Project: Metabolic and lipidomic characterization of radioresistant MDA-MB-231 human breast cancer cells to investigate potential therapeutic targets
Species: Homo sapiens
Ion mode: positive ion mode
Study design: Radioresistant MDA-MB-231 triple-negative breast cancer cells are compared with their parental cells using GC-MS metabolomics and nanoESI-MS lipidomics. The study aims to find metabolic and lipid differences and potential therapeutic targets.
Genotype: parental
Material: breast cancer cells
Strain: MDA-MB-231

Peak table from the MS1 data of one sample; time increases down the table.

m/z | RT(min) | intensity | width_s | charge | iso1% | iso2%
816.1 | 1.37 | 1.3e4 | 2 | 1 | 80 | -
613.7 | 1.37 | 1.3e4 | 1 | - | - | -
809.3 | 1.37 | 1.3e4 | 2 | - | - | -
594.3 | 1.37 | 1.2e4 | 3 | - | - | -
811.5 | 1.37 | 1.2e4 | 2 | 1 | 70 | -
596.5 | 1.37 | 1.2e4 | 1 | - | - | -
721.8 | 1.37 | 1.2e4 | 3 | - | - | -
1010.2 | 1.37 | 1.2e4 | 2 | - | - | -
810.9 | 1.37 | 1.1e4 | 3 | - | - | -
707.4 | 1.37 | 1.1e4 | 2 | - | - | -
810.3 | 1.37 | 1.1e4 | 2 | - | - | -
592.3 | 1.37 | 1.1e4 | 3 | - | - | -
625.5 | 1.37 | 1.1e4 | 3 | - | - | -
628.5 | 1.37 | 1.1e4 | 3 | - | - | -
629.3 | 1.37 | 1.1e4 | 3 | - | - | -
614.0 | 1.37 | 1.1e4 | 1 | - | - | -
614.4 | 1.37 | 1.1e4 | 3 | - | - | -
597.1 | 1.37 | 1.1e4 | 3 | - | - | -
769.4 | 1.37 | 1.1e4 | 2 | - | - | -
795.4 | 1.37 | 1.0e4 | 2 | - | - | -
597.4 | 1.37 | 1.0e4 | 3 | - | - | -
797.3 | 1.37 | 1.0e4 | 2 | - | - | -
809.9 | 1.37 | 1.0e4 | 3 | - | - | -
628.9 | 1.37 | 1.0e4 | 1 | - | - | -
614.7 | 1.37 | 9.7e3 | 3 | - | - | -
836.3 | 1.37 | 9.7e3 | 1 | - | - | -
586.9 | 1.37 | 9.4e3 | 3 | - | - | -
580.6 | 1.37 | 9.4e3 | 3 | - | - | -
628.1 | 1.37 | 9.4e3 | 3 | - | - | -
627.6 | 1.37 | 9.4e3 | 3 | - | - | -
611.7 | 1.38 | 1.6e4 | 3 | - | - | -
612.9 | 1.38 | 1.3e4 | 1 | - | - | -
617.8 | 1.38 | 1.2e4 | 2 | - | - | -
631.8 | 1.38 | 1.0e4 | 1 | - | - | -
608.7 | 1.39 | 2.1e4 | 1 | - | - | -
822.9 | 1.39 | 2.0e4 | 2 | 1 | 58 | -
615.0 | 1.39 | 1.9e4 | 2 | - | - | -
758.7 | 1.39 | 1.9e4 | 3 | 1 | 50 | -
615.3 | 1.39 | 1.9e4 | 1 | 1 | 57 | -
594.6 | 1.39 | 1.7e4 | 2 | - | - | -
